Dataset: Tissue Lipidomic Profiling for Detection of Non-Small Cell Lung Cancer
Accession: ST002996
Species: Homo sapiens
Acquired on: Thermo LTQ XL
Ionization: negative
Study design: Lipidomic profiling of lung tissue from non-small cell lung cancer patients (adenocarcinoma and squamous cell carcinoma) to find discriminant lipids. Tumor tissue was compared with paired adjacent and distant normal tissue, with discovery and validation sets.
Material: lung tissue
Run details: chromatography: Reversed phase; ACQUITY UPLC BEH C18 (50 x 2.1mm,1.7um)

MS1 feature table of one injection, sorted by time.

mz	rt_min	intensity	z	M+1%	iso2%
125.0231	6.89	7.9e4	-	-	-
225.0413	6.91	7.4e4	-	-	-
117.0189	6.91	7.2e4	-	-	-
135.0300	6.93	8.6e5	1	9	-
688.4925	6.93	4.9e5	1	50	-
219.0417	6.93	1.7e5	-	-	-
221.0463	6.93	1.5e5	-	-	-
193.3850	6.93	8.4e4	-	-	-
785.5178	6.93	7.0e4	-	-	-
906.6181	6.95	8.1e4	-	-	-
163.0138	6.97	1.5e5	-	-	-
696.4968	6.97	1.1e5	-	-	-
311.2229	6.97	1.0e5	-	-	-
921.5348	6.97	9.7e4	-	-	-
588.4757	6.97	8.4e4	-	-	-
598.5066	6.99	5.3e5	1	37	-
736.5507	6.99	2.0e5	-	-	-
1115.6505	6.99	1.7e5	-	-	-
666.4941	6.99	1.6e5	-	-	-
615.4957	6.99	1.2e5	1	49	-
801.5453	6.99	7.4e4	-	-	-
955.6147	7.01	5.0e5	1	61	-
594.5108	7.01	3.5e5	1	45	-
1089.6356	7.01	1.6e5	1	59	-
552.4996	7.01	1.3e5	-	-	-
115.0387	7.01	1.1e5	-	-	-
832.5135	7.01	9.5e4	-	-	-
192.0304	7.01	7.9e4	-	-	-
104.0339	7.01	7.5e4	-	-	-
339.2000	7.01	7.0e4	-	-	-
840.5753	7.03	1.2e6	1	56	18
248.0575	7.03	1.4e5	-	-	-
151.0250	7.03	8.0e4	-	-	-
793.6081	7.05	1.2e5	-	-	-
688.5496	7.05	9.9e4	-	-	-
759.5210	7.05	7.5e4	-	-	-
269.2123	7.05	7.0e4	-	-	-
791.5674	7.06	9.4e5	1	35	8
866.5920	7.06	1.3e5	-	-	-
117.0190	7.06	9.9e4	-	-	-
